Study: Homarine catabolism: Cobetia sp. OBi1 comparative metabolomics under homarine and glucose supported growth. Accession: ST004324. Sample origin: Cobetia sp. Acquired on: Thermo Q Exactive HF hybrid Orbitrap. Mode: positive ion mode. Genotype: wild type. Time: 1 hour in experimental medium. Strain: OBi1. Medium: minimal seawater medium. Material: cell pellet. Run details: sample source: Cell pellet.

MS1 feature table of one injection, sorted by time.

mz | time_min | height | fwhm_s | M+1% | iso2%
367.007 | 13.89 | 1.7e4 | 12 | - | -
61.061 | 13.89 | 1.4e4 | 14 | - | -
481.904 | 13.89 | 1.4e4 | 8 | - | -
252.022 | 13.89 | 1.3e4 | 11 | - | -
292.942 | 13.89 | 1.2e4 | 18 | - | -
761.024 | 13.89 | 1.2e4 | 12 | - | -
484.961 | 13.89 | 1.1e4 | 18 | - | -
582.916 | 13.89 | 1.1e4 | 12 | - | -
133.427 | 13.89 | 1.1e4 | 11 | - | -
123.081 | 13.89 | 1.1e4 | 135 | - | -
290.962 | 13.89 | 1.1e4 | 22 | - | -
249.039 | 13.89 | 8.8e3 | 9 | - | -
164.107 | 13.89 | 8.5e3 | 19 | - | -
482.965 | 13.90 | 6.7e4 | 15 | - | -
765.495 | 13.90 | 6.3e4 | 10 | - | -
413.988 | 13.90 | 3.5e4 | 31 | - | -
826.985 | 13.90 | 2.6e4 | 9 | - | -
651.499 | 13.90 | 2.6e4 | 10 | - | -
482.001 | 13.90 | 2.6e4 | 10 | - | -
714.949 | 13.90 | 1.8e4 | 9 | - | -
276.053 | 13.90 | 1.7e4 | 10 | - | -
765.994 | 13.90 | 1.5e4 | 11 | - | -
268.951 | 13.90 | 1.5e4 | 18 | - | -
294.975 | 13.90 | 1.2e4 | 6 | - | -
697.910 | 13.90 | 1.2e4 | 12 | - | -
108.058 | 13.90 | 1.2e4 | 21 | - | -
880.488 | 13.90 | 1.1e4 | 8 | - | -
829.943 | 13.90 | 1.1e4 | 12 | - | -
108.045 | 13.90 | 9.9e3 | 13 | - | -
140.107 | 13.90 | 9.1e3 | 230 | - | -
597.959 | 13.92 | 7.1e4 | 13 | - | -
134.025 | 13.92 | 6.9e4 | 12 | - | -
596.996 | 13.92 | 6.6e4 | 11 | - | -
711.991 | 13.92 | 6.5e4 | 10 | - | -
766.493 | 13.92 | 6.2e4 | 7 | 28 | -
465.926 | 13.92 | 6.0e4 | 12 | 21 | 35
116.001 | 13.92 | 5.5e4 | 12 | - | -
712.953 | 13.92 | 5.5e4 | 13 | - | -
186.054 | 13.92 | 3.9e4 | 18 | - | -
317.991 | 13.92 | 3.7e4 | 16 | - | -
276.965 | 13.92 | 3.5e4 | 22 | - | -
179.010 | 13.92 | 2.9e4 | 13 | - | -
827.946 | 13.92 | 2.4e4 | 14 | - | -
646.030 | 13.92 | 2.1e4 | 13 | - | -
161.059 | 13.92 | 2.0e4 | 13 | - | -
823.491 | 13.92 | 1.9e4 | 11 | 80 | -
535.507 | 13.92 | 1.9e4 | 10 | - | -
129.102 | 13.92 | 1.8e4 | 168 | - | -
231.994 | 13.92 | 1.7e4 | 11 | - | -
370.963 | 13.92 | 1.3e4 | 22 | - | -
670.981 | 13.92 | 1.3e4 | 14 | - | -
347.985 | 13.92 | 1.2e4 | 11 | - | -
227.005 | 13.92 | 1.2e4 | 17 | - | -
228.232 | 13.92 | 1.1e4 | 185 | - | -
319.988 | 13.92 | 1.1e4 | 12 | - | -
171.077 | 13.92 | 1.1e4 | 13 | - | -
366.910 | 13.92 | 1.0e4 | 17 | - | -
132.630 | 13.92 | 9.8e3 | 10 | - | -
95.044 | 13.92 | 9.3e3 | 15 | - | -
278.962 | 13.92 | 9.1e3 | 21 | - | -
128.144 | 13.92 | 8.4e3 | 15 | - | -
247.010 | 13.92 | 8.4e3 | 11 | - | -
354.940 | 13.92 | 8.3e3 | 13 | - | -
214.180 | 13.92 | 7.7e3 | 14 | - | -
134.027 | 13.94 | 7.4e4 | 12 | - | -
391.959 | 13.94 | 6.4e4 | 14 | 16 | -
650.500 | 13.94 | 3.0e4 | 9 | - | -
202.997 | 13.94 | 2.6e4 | 34 | - | -
416.042 | 13.94 | 2.4e4 | 13 | - | -
106.053 | 13.94 | 2.2e4 | 45 | - | -
531.036 | 13.94 | 2.2e4 | 12 | - | -
235.951 | 13.94 | 2.1e4 | 19 | - | -
252.013 | 13.94 | 2.1e4 | 12 | - | -
153.957 | 13.94 | 1.9e4 | 20 | - | -
262.034 | 13.94 | 1.8e4 | 22 | - | -
232.999 | 13.94 | 1.7e4 | 10 | - | -
116.144 | 13.94 | 1.3e4 | 38 | - | -
61.068 | 13.94 | 1.3e4 | 17 | - | -
151.097 | 13.94 | 1.1e4 | 26 | - | -
150.091 | 13.94 | 1.1e4 | 113 | - | -
139.979 | 13.94 | 1.0e4 | 20 | - | -
158.118 | 13.94 | 8.8e3 | 8 | - | -
61.042 | 13.94 | 8.6e3 | 17 | - | -
695.914 | 13.95 | 2.2e4 | 15 | - | -
810.908 | 13.95 | 1.3e4 | 11 | - | -
440.993 | 13.95 | 1.1e4 | 22 | - | -
350.932 | 13.95 | 1.0e4 | 15 | - | -
366.010 | 13.95 | 8.8e3 | 8 | - | -
621.033 | 13.95 | 7.6e3 | 6 | - | -
246.021 | 13.97 | 1.8e4 | 23 | - | -
134.034 | 13.97 | 1.2e4 | 14 | - | -
292.048 | 13.97 | 9.2e3 | 16 | - | -
76.040 | 13.97 | 7.9e3 | 6 | - | -
383.945 | 13.97 | 7.6e3 | 7 | - | -
260.001 | 13.98 | 2.7e4 | 27 | - | -
125.023 | 13.98 | 1.8e4 | 26 | - | -
60.067 | 13.98 | 1.8e4 | 5 | - | -
211.005 | 13.98 | 1.3e4 | 20 | - | -
369.967 | 13.98 | 1.1e4 | 14 | - | -
122.547 | 13.98 | 8.8e3 | 13 | - | -
